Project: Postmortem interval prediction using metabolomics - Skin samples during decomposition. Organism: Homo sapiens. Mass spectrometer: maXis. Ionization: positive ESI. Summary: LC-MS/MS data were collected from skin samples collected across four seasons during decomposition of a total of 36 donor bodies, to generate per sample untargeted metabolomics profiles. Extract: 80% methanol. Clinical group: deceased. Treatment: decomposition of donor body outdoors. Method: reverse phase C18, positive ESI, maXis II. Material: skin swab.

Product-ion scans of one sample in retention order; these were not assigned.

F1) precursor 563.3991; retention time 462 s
[
167.1375: 10
171.1316: 16
191.1771: 11
207.1094: 29
207.1349: 74
213.1844: 11
247.2465: 16
249.1478: 23
251.1210: 19
265.2482: 100
266.1480: 13
266.2487: 13
267.1263: 9
267.1510: 28
283.2572: 79
284.2570: 11
298.1401: 40
299.1271: 10
309.2784: 25
383.1766: 9
530.5020: 14
561.3878: 9
]

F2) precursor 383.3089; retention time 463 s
[
97.0657: 8
135.1166: 12
163.1480: 22
170.1587: 9
181.1143: 8
187.1366: 7
190.9777: 7
199.9706: 8
201.0770: 7
213.2105: 10
215.1401: 7
218.0349: 8
265.2545: 11
338.3367: 17
339.3451: 8
341.1706: 11
361.2022: 7
367.3478: 9
381.1417: 8
381.3144: 13
381.3644: 7
383.3080: 100
]

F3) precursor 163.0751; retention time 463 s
[
105.0342: 100
]

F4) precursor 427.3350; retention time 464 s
[
95.0952: 74
97.0403: 64
109.1042: 69
133.0994: 68
143.0763: 93
147.1091: 80
161.1328: 81
175.1585: 72
185.1171: 70
189.1678: 100
207.1263: 64
215.1221: 75
225.0439: 78
243.1741: 74
249.1280: 65
271.2342: 70
281.1948: 65
393.3440: 68
407.3665: 86
411.2272: 69
425.2473: 94
425.3355: 89
]

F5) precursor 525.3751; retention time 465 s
[
95.0387: 3
131.0804: 4
177.1143: 4
191.1764: 3
212.1026: 3
235.0967: 3
267.1220: 5
311.2522: 3
320.1315: 3
369.1570: 3
369.1951: 5
375.2093: 3
386.2440: 3
387.2578: 3
425.1559: 4
473.2470: 5
489.3619: 3
508.4321: 4
509.4163: 4
523.3321: 15
523.3679: 22
525.3756: 100
]

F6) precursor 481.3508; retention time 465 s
[
140.0651: 2
155.0271: 2
162.0882: 2
180.9245: 3
189.1130: 2
241.1437: 2
265.2628: 2
283.1735: 2
286.8444: 2
311.1232: 4
313.2052: 2
315.1529: 2
335.2272: 2
358.2342: 3
378.7726: 3
387.1326: 2
400.7504: 2
456.3908: 2
479.3115: 3
479.3552: 2
479.3904: 2
481.3491: 100
]

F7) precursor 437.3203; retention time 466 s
[
105.0685: 89
137.0998: 82
159.1287: 74
175.0992: 97
193.1532: 57
203.1844: 62
226.1539: 66
240.1894: 98
247.0688: 55
300.1925: 65
301.2066: 74
306.8958: 57
320.2226: 80
323.1844: 92
324.2713: 65
349.2487: 77
379.1988: 82
381.3229: 57
417.2940: 100
425.2019: 68
435.2797: 69
435.3373: 66
]

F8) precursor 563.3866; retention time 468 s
[
99.0353: 22
107.0629: 22
107.0837: 21
116.1093: 21
165.0766: 27
180.9943: 24
207.0917: 45
207.1313: 100
249.1455: 46
251.1101: 50
251.1279: 79
261.0888: 25
261.1082: 23
265.2496: 37
267.1559: 34
298.1375: 28
325.2037: 51
411.3530: 21
433.1353: 25
543.2255: 21
545.1187: 25
561.4154: 29
]

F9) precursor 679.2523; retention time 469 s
[
115.0807: 6
225.0708: 6
227.1163: 8
337.0030: 6
337.0738: 25
337.1061: 42
338.1079: 15
340.1216: 8
357.1816: 6
365.1363: 100
366.0925: 7
366.1367: 29
367.1450: 8
390.2665: 6
393.3318: 8
438.2961: 6
445.2126: 6
601.6094: 6
639.9771: 6
676.4938: 7
677.4305: 10
677.4841: 8
]

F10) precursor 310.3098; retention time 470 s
[
109.0529: 70
109.1092: 93
114.0901: 84
167.1443: 64
177.1704: 80
201.8556: 35
205.1865: 100
207.2168: 55
209.1120: 56
213.1573: 59
226.2081: 41
237.1970: 57
253.2122: 22
254.2363: 47
275.2737: 34
293.2882: 91
294.2511: 38
]

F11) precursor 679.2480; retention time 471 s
[
135.0715: 6
175.1386: 6
207.0672: 7
257.0983: 6
336.9439: 6
337.1033: 42
338.0964: 6
339.2446: 7
343.2283: 6
365.1309: 100
366.1240: 11
367.1517: 8
437.3386: 6
456.3355: 6
467.2370: 9
505.3520: 9
518.3419: 6
641.1754: 7
664.5550: 11
675.4727: 10
676.5136: 10
677.4540: 9
]

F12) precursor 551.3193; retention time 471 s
[
133.0833: 4
151.1118: 3
153.0840: 3
171.1050: 4
243.1686: 3
244.1356: 4
263.2191: 3
281.2047: 4
293.2238: 4
337.0894: 3
371.1795: 3
371.1976: 2
411.2852: 3
449.2460: 3
451.2400: 5
477.2644: 4
493.1894: 4
508.8495: 3
548.2418: 3
549.2943: 5
549.3810: 14
551.3188: 100
]

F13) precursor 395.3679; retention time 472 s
[
95.0499: 65
137.1317: 69
158.0962: 73
159.1165: 69
159.9984: 72
164.1542: 71
175.2192: 98
186.1428: 100
187.1509: 75
189.1480: 91
199.1370: 76
201.1523: 84
201.1663: 68
213.1589: 72
214.1673: 63
232.1020: 90
237.1777: 84
255.2069: 62
337.0742: 66
337.1032: 62
337.2478: 79
377.3149: 65
]

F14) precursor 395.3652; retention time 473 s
[
97.1007: 11
109.0698: 7
109.1011: 9
145.0832: 9
155.0778: 10
159.0956: 15
161.1299: 7
173.1247: 9
175.1319: 9
183.1221: 9
199.1552: 9
201.1642: 8
213.1579: 10
215.1538: 8
215.1767: 10
222.2309: 8
233.2301: 9
251.1835: 7
255.2050: 7
339.2549: 8
376.2741: 9
395.3615: 100
]

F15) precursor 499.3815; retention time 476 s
[
95.0881: 45
119.0868: 45
178.1414: 63
185.1386: 69
217.1488: 40
221.1212: 45
267.1636: 35
329.2243: 33
333.2278: 30
355.3170: 30
367.1430: 42
381.2739: 30
382.2724: 43
416.3087: 46
427.3742: 31
464.3579: 41
467.2580: 33
481.3921: 33
482.4011: 36
497.2370: 36
497.3096: 32
497.3658: 100
]

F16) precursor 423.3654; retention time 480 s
[
121.0963: 17
133.0848: 26
147.1119: 15
155.0910: 18
160.1246: 15
161.1335: 15
180.9882: 56
183.1292: 20
191.1822: 22
205.1673: 20
217.1844: 15
269.2176: 26
285.1913: 21
328.2740: 20
367.1926: 19
405.3324: 36
405.3645: 19
406.3618: 22
407.3354: 19
421.2936: 17
421.3190: 17
423.3608: 100
]

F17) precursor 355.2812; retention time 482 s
[
149.1327: 35
181.1362: 14
247.1804: 27
251.2211: 30
251.2951: 49
266.2352: 35
279.2434: 19
301.2354: 26
331.3054: 100
332.2920: 10
335.1401: 12
336.0864: 13
353.3011: 46
]

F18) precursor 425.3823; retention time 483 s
[
81.0656: 36
95.0838: 45
109.1014: 83
149.1336: 48
153.0816: 38
175.1110: 45
176.1564: 36
179.0882: 44
205.1884: 37
215.1823: 46
267.1794: 38
284.2507: 38
297.2476: 36
329.2910: 46
406.2292: 46
406.2849: 36
407.3186: 36
407.3811: 55
409.3015: 41
409.3340: 53
423.3600: 56
425.3846: 100
]

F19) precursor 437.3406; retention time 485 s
[
151.1491: 8
165.0474: 5
171.1123: 5
179.0714: 8
191.1918: 6
195.1101: 6
195.1772: 7
201.1309: 5
206.1195: 8
207.1700: 5
211.1550: 9
213.1318: 5
269.1829: 5
281.1905: 8
283.1798: 5
333.2331: 6
419.3239: 9
419.3811: 6
421.3537: 6
421.3760: 5
435.3406: 9
437.3429: 100
]

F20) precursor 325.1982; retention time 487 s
[
173.1351: 8
185.1207: 7
200.1222: 4
226.1184: 5
261.8874: 6
268.2447: 6
269.2275: 5
298.9980: 4
323.1734: 4
323.1968: 4
325.1980: 100
]

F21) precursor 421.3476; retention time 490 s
[
95.0794: 14
145.1045: 14
163.1494: 26
164.1414: 15
173.1314: 14
176.1410: 14
177.1601: 14
180.9958: 16
193.0891: 13
205.1570: 18
216.1793: 13
237.0456: 22
243.1793: 25
269.2444: 17
270.2305: 17
271.2073: 21
295.2249: 13
313.2581: 16
339.1750: 17
351.2846: 13
377.2289: 16
421.3457: 100
]

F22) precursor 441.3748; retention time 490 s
[
93.0648: 22
127.0817: 22
133.1045: 16
143.1024: 13
183.1061: 18
189.1575: 12
191.1622: 12
195.1625: 16
202.1740: 17
232.1673: 15
233.1514: 12
233.1947: 12
235.2007: 16
244.2077: 15
261.2576: 13
265.1758: 13
273.2515: 20
305.2488: 14
334.0965: 15
423.3605: 17
439.2987: 23
441.3798: 100
]

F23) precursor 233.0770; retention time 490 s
[
224.1880: 100
]

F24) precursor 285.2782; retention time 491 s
[
89.0512: 99
97.0963: 88
132.1097: 78
171.1388: 66
201.1762: 75
205.1660: 52
249.2423: 60
249.8946: 100
266.2567: 88
267.1495: 60
]

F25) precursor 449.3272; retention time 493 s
[
147.0698: 79
162.0848: 41
167.1440: 74
179.1083: 75
202.9798: 99
206.1235: 63
209.1314: 64
221.1510: 44
250.9708: 48
260.1534: 100
292.2982: 55
346.3504: 48
359.2504: 84
391.3721: 66
401.2647: 36
412.3723: 70
416.3794: 32
431.3502: 77
433.3175: 19
444.9583: 18
447.3834: 90
]

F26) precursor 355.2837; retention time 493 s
[
101.0438: 51
165.1243: 19
167.1277: 72
184.0684: 32
195.0970: 100
257.1882: 63
291.1261: 49
331.3091: 80
337.2975: 45
337.3215: 82
]

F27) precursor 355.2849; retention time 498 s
[
97.0991: 64
123.1152: 89
125.1326: 59
176.9703: 100
223.8833: 52
319.1594: 56
331.1950: 77
331.3126: 77
353.3029: 59
]

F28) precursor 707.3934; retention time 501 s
[
99.0800: 34
117.0882: 56
145.1053: 42
157.1212: 37
158.1239: 47
165.0914: 41
173.1167: 39
175.1107: 32
175.1328: 100
233.1430: 44
233.1762: 54
234.1814: 33
305.0298: 50
349.2474: 39
365.1020: 41
365.1327: 59
367.2694: 36
483.3555: 40
597.4312: 34
705.3694: 34
705.5225: 36
707.3902: 81
]

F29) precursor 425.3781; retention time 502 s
[
95.0870: 16
109.0981: 17
111.1125: 17
135.1215: 20
159.1161: 30
177.1656: 23
180.9864: 20
187.1459: 15
189.1678: 13
205.2007: 22
207.1664: 12
217.1661: 14
217.2025: 19
219.1374: 14
229.1228: 11
257.2285: 14
269.2273: 33
298.2648: 12
406.3443: 13
408.3802: 18
423.3621: 18
425.3724: 100
]

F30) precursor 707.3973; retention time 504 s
[
115.0767: 5
117.0900: 5
175.1261: 4
287.0338: 7
288.0466: 4
291.2018: 4
291.2263: 7
305.0399: 5
315.0190: 5
333.0372: 7
365.1089: 8
365.1402: 6
401.1335: 4
541.4072: 4
575.2936: 5
631.3562: 8
651.3361: 5
651.3799: 4
705.4394: 8
705.5022: 4
705.5587: 4
707.3929: 100
]

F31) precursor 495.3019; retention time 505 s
[
150.1335: 25
163.0746: 16
192.1515: 15
192.8493: 11
195.0878: 20
211.1335: 14
237.1558: 21
292.3078: 12
299.2773: 9
334.1821: 14
339.3003: 15
385.3322: 10
407.3659: 15
414.2874: 12
453.3800: 23
454.3834: 12
474.3853: 15
492.4720: 15
493.2657: 12
493.3425: 19
493.3853: 19
495.3050: 100
]

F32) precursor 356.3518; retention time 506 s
[
86.0956: 74
177.1597: 78
181.1628: 68
255.2325: 68
294.2247: 50
295.3134: 100
320.8180: 28
331.2635: 38
339.2697: 55
351.8876: 25
]

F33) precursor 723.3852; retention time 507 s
[
293.0996: 3
311.2326: 3
353.0664: 3
369.1348: 3
437.2031: 3
465.1816: 5
465.2269: 4
491.1703: 3
499.1373: 6
537.1954: 3
555.2047: 8
556.2010: 3
611.2628: 10
612.2393: 4
613.2767: 3
667.3018: 11
667.3329: 10
668.3352: 5
720.3932: 4
721.3936: 3
721.4993: 5
723.3850: 100
]

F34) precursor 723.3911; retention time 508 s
[
125.0602: 61
167.1087: 56
173.0880: 55
212.0886: 49
227.1098: 59
236.1683: 66
255.1239: 52
262.2436: 64
279.1547: 54
349.2407: 57
355.3156: 58
389.2159: 55
419.2369: 53
435.1477: 56
523.2995: 67
538.1979: 56
567.2702: 63
567.3950: 66
603.5360: 61
650.3372: 59
721.3957: 100
721.4896: 97
]

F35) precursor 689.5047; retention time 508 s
[
93.0729: 16
117.0900: 13
159.1385: 15
175.1164: 14
183.0673: 16
203.1340: 22
209.1375: 13
213.1180: 16
224.1105: 13
251.0185: 22
315.0158: 13
315.0450: 21
385.0698: 15
421.2413: 15
426.1407: 13
485.1860: 13
505.3807: 14
521.4620: 14
614.3644: 13
654.4399: 16
687.4907: 36
689.5137: 100
]

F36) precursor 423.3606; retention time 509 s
[
95.0506: 27
163.1346: 27
165.1105: 30
170.1930: 22
171.0654: 22
180.9720: 44
180.9906: 100
189.1678: 22
193.1045: 27
201.1620: 27
207.2124: 33
217.1858: 36
237.0391: 27
241.1606: 39
251.2030: 24
272.2366: 25
293.1115: 39
299.1926: 26
310.1427: 25
313.1291: 26
339.1806: 33
364.3248: 36
]

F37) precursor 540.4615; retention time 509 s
[
99.0773: 9
110.0977: 9
135.1141: 9
138.0874: 7
156.1092: 7
157.0897: 7
162.9762: 11
165.0996: 11
211.1298: 7
241.1628: 6
264.2543: 7
282.3017: 8
283.2635: 7
285.1896: 8
345.1351: 6
510.3575: 8
521.4278: 10
522.3152: 7
522.4586: 8
537.4627: 10
538.4958: 15
540.4601: 100
]

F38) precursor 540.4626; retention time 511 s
[
132.1065: 11
139.0708: 27
139.0981: 19
156.1056: 9
173.1055: 18
174.1040: 16
191.1079: 9
193.1309: 11
281.2661: 13
282.2619: 8
284.2111: 12
311.2726: 9
347.2525: 11
399.2090: 8
422.0904: 8
474.0269: 9
476.4830: 7
522.4217: 11
523.4695: 17
537.3924: 10
537.5520: 9
540.4573: 100
]

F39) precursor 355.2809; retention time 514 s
[
91.0534: 12
95.0850: 20
202.1765: 11
252.1713: 9
308.3000: 13
313.2319: 8
314.1522: 4
333.3112: 11
336.9442: 8
353.3532: 8
355.2844: 100
]

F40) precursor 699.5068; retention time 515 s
[
175.1167: 49
194.1271: 38
203.0546: 39
208.1301: 38
215.1264: 42
227.1328: 54
245.1548: 44
251.1593: 41
268.1589: 50
282.1590: 47
388.2632: 44
397.1729: 43
397.2203: 45
415.2177: 76
416.2274: 39
417.2259: 60
439.1633: 36
511.3949: 50
679.5411: 38
681.5012: 49
696.4662: 47
697.4907: 100
]

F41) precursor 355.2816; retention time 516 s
[
122.1060: 12
129.0592: 14
197.1331: 4
222.0553: 7
353.2621: 6
353.3180: 9
355.2799: 100
]

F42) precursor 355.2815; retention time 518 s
[
158.0985: 10
177.1306: 13
179.1600: 17
183.1122: 13
197.0521: 13
230.1344: 8
256.1184: 6
313.3058: 9
338.3170: 12
353.0988: 11
355.2864: 100
]

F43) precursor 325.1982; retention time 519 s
[
116.1081: 13
116.9358: 4
163.1507: 15
190.1260: 10
195.1287: 10
211.0734: 6
269.7249: 8
318.9250: 10
323.2038: 5
325.1954: 100
]

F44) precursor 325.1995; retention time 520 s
[
137.0047: 16
211.0918: 4
225.1081: 6
255.1692: 5
305.2876: 12
325.1977: 100
]

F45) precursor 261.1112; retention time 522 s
[
260.3068: 7
261.1089: 100
]

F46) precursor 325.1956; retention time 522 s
[
193.0770: 8
209.1493: 8
213.0579: 10
269.2463: 6
325.1999: 100
]

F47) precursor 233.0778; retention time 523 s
[
232.0845: 14
233.0745: 100
]

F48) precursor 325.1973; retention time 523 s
[
229.1551: 6
264.2281: 15
323.6913: 6
325.2011: 100
]

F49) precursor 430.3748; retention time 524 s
[
98.1049: 27
111.1125: 39
131.0935: 30
135.0902: 26
159.1180: 38
173.1252: 25
177.1311: 25
267.1631: 27
270.1978: 28
284.2594: 22
290.2409: 24
383.3552: 23
393.3560: 33
394.3618: 25
410.3129: 29
410.3517: 79
411.3611: 88
412.3618: 45
413.3695: 25
428.3565: 100
428.4086: 28
430.3744: 57
]

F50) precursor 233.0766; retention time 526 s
[
197.1206: 100
]

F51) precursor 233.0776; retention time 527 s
[
107.1585: 100
107.2880: 41
121.8653: 67
]

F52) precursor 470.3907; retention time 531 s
[
97.0954: 11
175.1178: 28
195.1264: 9
217.1696: 9
229.1515: 13
247.2449: 12
303.2894: 10
339.2975: 13
353.3100: 11
393.3503: 9
409.3405: 10
411.3530: 27
412.3474: 12
429.2498: 12
429.3741: 100
429.6578: 9
430.2897: 9
430.3706: 43
431.3523: 10
447.3680: 10
467.2540: 10
470.3904: 11
]

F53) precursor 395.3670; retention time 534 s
[
95.0835: 100
106.0694: 38
108.0842: 35
117.0742: 63
122.1078: 53
132.0914: 60
133.1074: 52
145.1038: 64
146.1106: 52
156.1061: 60
159.1161: 88
161.1341: 69
171.1360: 38
185.1357: 65
201.1632: 44
227.1726: 35
241.1879: 43
255.2119: 54
257.2006: 42
271.2234: 53
301.2773: 47
337.1010: 70
]

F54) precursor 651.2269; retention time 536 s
[
111.0673: 11
151.1033: 8
175.1071: 10
183.0954: 8
201.1111: 8
206.1497: 8
228.9824: 8
237.2257: 8
259.1645: 8
262.2438: 10
269.1407: 9
307.2728: 10
337.1073: 100
338.1011: 28
399.2953: 8
464.4083: 8
633.6217: 14
647.4393: 10
648.4888: 8
649.3635: 9
649.4071: 11
649.4771: 19
]

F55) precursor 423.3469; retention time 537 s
[
161.1312: 14
162.9857: 8
175.1142: 11
180.9865: 100
182.9910: 14
191.1816: 23
200.0039: 13
203.1776: 15
209.1760: 11
217.1306: 13
237.0347: 12
237.0580: 17
247.0860: 11
293.1096: 14
294.1152: 19
337.1027: 15
349.1542: 17
367.1626: 9
385.3773: 7
405.3654: 10
407.3215: 11
407.3551: 14
]

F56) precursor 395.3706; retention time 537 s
[
111.0840: 18
111.1117: 18
133.0771: 19
133.0993: 23
140.1414: 29
145.1045: 27
151.1487: 19
157.0922: 42
163.1520: 28
171.0690: 15
189.1357: 15
189.1582: 28
195.0904: 23
195.1311: 27
201.1483: 20
235.2473: 18
254.1949: 19
283.2505: 18
301.2888: 24
377.3200: 26
393.3354: 34
395.3681: 100
]

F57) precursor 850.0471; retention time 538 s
[
117.0921: 40
175.1461: 25
184.0596: 24
184.9678: 22
275.2036: 24
279.1736: 32
283.2560: 100
284.2747: 38
363.2233: 26
365.1104: 22
424.2654: 25
563.9637: 23
609.4735: 25
638.3223: 24
666.6189: 23
675.9929: 29
808.0176: 82
808.9914: 29
830.5513: 26
846.6187: 31
847.4967: 28
847.5877: 55
]

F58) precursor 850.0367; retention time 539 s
[
101.0876: 21
115.0741: 35
133.0576: 21
147.1019: 21
175.1320: 52
218.0487: 23
253.0652: 22
283.2544: 100
344.1735: 21
357.1954: 22
449.1948: 20
460.3718: 20
501.1936: 22
675.9379: 30
675.9846: 28
676.0455: 21
808.0043: 58
808.0733: 21
809.0004: 35
847.5945: 51
847.6449: 29
850.0399: 28
]

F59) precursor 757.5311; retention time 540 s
[
101.0868: 8
115.0764: 18
123.0941: 6
133.0784: 6
157.1210: 8
212.0924: 7
233.1740: 12
302.1618: 7
303.1118: 6
337.0795: 7
411.3494: 6
413.3746: 8
425.3053: 6
445.2308: 11
472.3153: 6
496.3324: 9
525.3492: 6
533.3708: 6
754.6525: 6
755.4486: 6
755.5831: 19
757.5301: 100
]

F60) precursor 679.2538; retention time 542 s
[
117.0940: 8
125.0966: 7
177.1363: 11
195.1077: 6
219.1496: 7
223.2043: 6
253.1008: 7
267.1215: 11
315.1524: 6
337.1042: 43
338.1174: 7
357.2520: 7
365.1353: 100
375.1756: 6
389.2755: 6
460.3054: 6
465.3816: 7
643.5739: 6
676.5809: 6
677.4644: 13
677.4955: 15
677.5836: 13
]

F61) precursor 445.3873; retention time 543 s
[
105.0619: 15
109.0966: 12
113.1346: 12
115.0303: 9
115.0739: 100
141.1639: 9
163.1025: 9
177.0934: 8
179.0694: 13
191.1542: 9
229.1375: 11
231.2171: 13
233.1597: 7
239.1215: 9
255.2762: 24
315.0976: 8
348.2374: 9
383.3075: 10
406.3612: 7
408.3610: 7
443.2609: 9
443.3311: 22
]

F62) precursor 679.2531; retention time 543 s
[
115.0418: 12
161.1165: 7
180.0990: 7
186.1175: 10
212.1547: 7
222.0886: 9
231.2014: 9
245.1166: 12
289.2748: 8
335.1920: 10
337.1006: 88
365.0903: 8
365.1343: 100
366.1207: 20
367.1445: 9
399.2947: 7
413.0330: 7
480.0825: 7
677.3468: 10
677.4376: 9
677.4832: 17
677.5283: 11
]

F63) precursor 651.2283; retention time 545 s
[
87.0436: 5
117.0883: 5
187.1091: 6
194.1322: 6
207.1102: 7
227.1186: 7
253.1383: 6
275.1647: 7
276.2294: 6
286.0170: 6
336.2838: 6
337.1028: 100
338.0950: 6
338.1190: 9
341.3050: 5
345.1492: 8
354.2418: 6
379.2507: 8
635.5440: 7
636.5864: 6
649.4812: 6
649.5504: 11
]
